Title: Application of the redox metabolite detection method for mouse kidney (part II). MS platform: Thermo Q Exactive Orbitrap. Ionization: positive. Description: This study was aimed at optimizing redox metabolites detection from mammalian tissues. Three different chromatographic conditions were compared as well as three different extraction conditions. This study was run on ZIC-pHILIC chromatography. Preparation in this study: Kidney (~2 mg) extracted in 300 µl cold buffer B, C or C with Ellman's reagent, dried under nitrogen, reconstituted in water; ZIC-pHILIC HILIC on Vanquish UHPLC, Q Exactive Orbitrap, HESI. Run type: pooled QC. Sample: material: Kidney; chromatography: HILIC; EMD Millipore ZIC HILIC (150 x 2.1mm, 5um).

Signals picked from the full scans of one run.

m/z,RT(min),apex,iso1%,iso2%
364.136,11.02,8.9e4,-,-
89.060,11.02,8.6e4,-,-
173.021,11.02,8.3e4,-,-
372.952,11.02,7.5e4,-,-
180.159,11.02,6.9e4,-,-
506.099,11.05,3.3e5,-,-
746.386,11.05,2.2e5,-,-
191.066,11.05,1.4e5,-,-
261.181,11.05,1.3e5,-,-
307.150,11.09,2.9e5,-,-
689.049,11.09,2.2e5,-,-
391.182,11.09,1.4e5,-,-
291.118,11.09,1.4e5,-,-
265.139,11.09,1.2e5,-,-
356.106,11.09,1.2e5,-,-
214.180,11.09,1.1e5,-,-
253.103,11.09,6.7e4,-,-
483.182,11.12,2.6e5,-,-
288.155,11.12,2.5e5,-,-
538.084,11.12,2.5e5,-,-
442.043,11.12,2.2e5,-,-
505.085,11.12,1.5e5,-,-
532.384,11.12,1.1e5,-,-
209.154,11.12,1.1e5,-,-
240.142,11.12,9.1e4,-,-
402.162,11.12,9.0e4,-,-
499.132,11.12,8.8e4,-,-
327.078,11.12,8.6e4,-,-
165.055,11.12,7.5e4,-,-
174.992,11.12,6.8e4,-,-
746.303,11.14,2.2e5,-,-
152.056,11.16,8.0e5,-,-
727.124,11.16,5.7e5,-,-
347.167,11.16,3.7e5,-,-
403.171,11.16,3.3e5,19,-
715.220,11.16,3.2e5,-,-
721.171,11.16,2.9e5,-,-
749.106,11.16,2.4e5,-,-
290.146,11.16,1.6e5,-,-
448.167,11.16,1.5e5,-,-
182.081,11.16,1.5e5,-,-
402.077,11.16,1.3e5,-,-
616.051,11.16,1.3e5,-,-
409.184,11.16,1.2e5,-,-
233.175,11.16,9.9e4,-,-
399.347,11.16,9.2e4,-,-
136.076,11.16,7.7e4,-,-
305.182,11.20,4.2e5,-,-
137.046,11.20,3.9e5,-,-
104.135,11.20,3.4e5,-,-
247.165,11.20,1.7e5,-,-
90.091,11.20,1.5e5,-,-
402.021,11.20,1.5e5,-,-
506.007,11.20,1.5e5,-,-
180.110,11.20,1.2e5,-,-
408.029,11.20,1.2e5,-,-
157.134,11.20,9.9e4,-,-
282.221,11.20,9.3e4,-,-
82.674,11.20,8.7e4,-,-
766.065,11.23,4.4e5,33,-
467.042,11.23,4.1e5,-,-
106.114,11.23,2.7e5,-,-
261.155,11.23,2.7e5,-,-
225.016,11.23,2.6e5,-,-
401.119,11.23,2.3e5,-,-
375.115,11.23,2.1e5,-,-
235.129,11.23,2.0e5,-,-
234.145,11.23,1.8e5,-,-
181.008,11.23,1.8e5,-,-
294.227,11.23,1.6e5,-,-
186.149,11.23,1.5e5,-,-
538.163,11.23,1.2e5,-,-
82.675,11.23,1.2e5,-,-
372.066,11.23,1.0e5,-,-
482.405,11.23,8.7e4,-,-
282.111,11.23,7.9e4,-,-
105.104,11.27,7.8e5,-,-
104.079,11.27,4.8e5,-,-
261.037,11.27,4.1e5,-,-
228.196,11.27,3.6e5,-,-
399.224,11.27,3.1e5,-,-
606.132,11.27,3.0e5,-,-
283.019,11.27,2.9e5,-,-
392.166,11.27,2.7e5,-,-
278.063,11.27,2.6e5,-,-
123.040,11.27,2.4e5,-,-
353.121,11.27,2.3e5,-,-
104.114,11.27,2.1e5,-,-
277.117,11.27,1.9e5,-,-
208.982,11.27,1.7e5,-,-
364.136,11.27,1.3e5,-,-
139.018,11.27,1.0e5,-,-
280.162,11.27,7.1e4,-,-
483.015,11.30,6.2e5,-,-
320.109,11.30,6.1e5,-,-
187.000,11.30,5.9e5,-,-
485.011,11.30,3.1e5,-,-
243.026,11.30,2.6e5,-,-
298.052,11.30,2.3e5,-,-
84.044,11.30,2.2e5,-,-
342.091,11.30,2.1e5,-,-
275.135,11.30,1.8e5,-,-
140.995,11.30,1.2e5,-,-
325.160,11.30,1.2e5,-,-
115.075,11.30,1.1e5,-,-
259.140,11.30,1.1e5,-,-
102.091,11.30,1.1e5,-,-
684.202,11.30,9.3e4,-,-
214.180,11.30,9.2e4,-,-
503.104,11.30,7.1e4,-,-
465.053,11.34,3.1e5,-,-
277.087,11.34,2.6e5,-,-
352.117,11.34,2.1e5,-,-
471.059,11.34,2.0e5,-,-
519.170,11.34,1.8e5,-,-
104.095,11.34,1.7e5,-,-
206.158,11.34,1.2e5,-,-
488.191,11.34,1.0e5,-,-
239.148,11.34,9.7e4,-,-
117.102,11.34,7.3e4,-,-
188.129,11.34,6.8e4,-,-
145.097,11.38,7.2e5,-,-
104.112,11.38,5.7e5,-,-
105.113,11.38,5.3e5,-,-
385.208,11.38,4.3e5,-,-
104.113,11.38,3.7e5,-,-
669.162,11.38,3.5e5,-,-
315.058,11.38,2.0e5,-,-
306.129,11.38,1.9e5,-,-
104.116,11.38,1.9e5,-,-
746.554,11.38,1.8e5,-,-
691.144,11.38,1.8e5,-,-
384.093,11.38,1.7e5,-,-
89.060,11.38,1.1e5,-,-
82.014,11.38,9.7e4,-,-
197.154,11.38,8.0e4,-,-
451.049,11.38,7.7e4,-,-
350.327,11.38,6.6e4,-,-
128.071,11.41,3.7e5,-,-
634.112,11.41,3.6e5,36,-
385.015,11.41,2.2e5,-,-
104.114,11.41,2.0e5,-,-
495.060,11.41,1.5e5,-,-
244.071,11.41,1.2e5,-,-
297.122,11.41,1.2e5,-,-
307.125,11.41,1.2e5,-,-
274.140,11.41,1.2e5,-,-
432.238,11.41,7.7e4,-,-
156.138,11.41,7.6e4,-,-
356.167,11.41,7.6e4,-,-
306.069,11.41,7.6e4,-,-
101.060,11.41,7.2e4,-,-
263.087,11.45,5.0e5,-,-
507.123,11.45,4.9e5,-,-
321.051,11.45,2.4e5,-,-
249.144,11.45,2.0e5,-,-
346.126,11.45,1.8e5,-,-
281.030,11.45,1.7e5,-,-
553.169,11.45,1.5e5,-,-
148.114,11.45,1.5e5,-,-
104.098,11.45,1.4e5,-,-
343.033,11.45,1.4e5,-,-
104.115,11.45,1.3e5,-,-
144.138,11.45,1.1e5,-,-
415.043,11.45,1.1e5,-,-
416.203,11.45,1.0e5,-,-
328.075,11.45,9.8e4,-,-
135.080,11.45,7.7e4,-,-
238.099,11.45,7.2e4,-,-
192.050,11.48,7.4e5,-,-
287.038,11.48,4.0e5,-,-
332.109,11.48,3.8e5,-,-
306.093,11.48,2.0e5,-,-
746.385,11.48,1.5e5,-,-
125.071,11.48,1.3e5,-,-
301.150,11.48,1.2e5,-,-
124.087,11.48,1.2e5,-,-
575.151,11.48,1.1e5,-,-
529.105,11.48,1.1e5,-,-
333.334,11.48,1.1e5,-,-
316.161,11.48,9.0e4,-,-
537.099,11.48,8.6e4,-,-
74.060,11.48,6.6e4,-,-
611.185,11.48,6.2e4,-,-
333.084,11.52,5.0e5,-,-
405.127,11.52,2.3e5,-,-
746.218,11.52,2.1e5,-,-
314.095,11.52,1.8e5,-,-
307.161,11.52,1.7e5,-,-
365.106,11.52,1.0e5,-,-
350.119,11.52,1.0e5,-,-
482.405,11.52,9.7e4,-,-
758.221,11.52,9.3e4,-,-
322.295,11.52,9.0e4,-,-
355.066,11.52,8.3e4,-,-
378.998,11.52,8.0e4,-,-
127.112,11.52,6.9e4,-,-
309.020,11.52,6.4e4,-,-
262.139,11.56,7.8e5,-,-
191.103,11.56,6.1e5,-,-
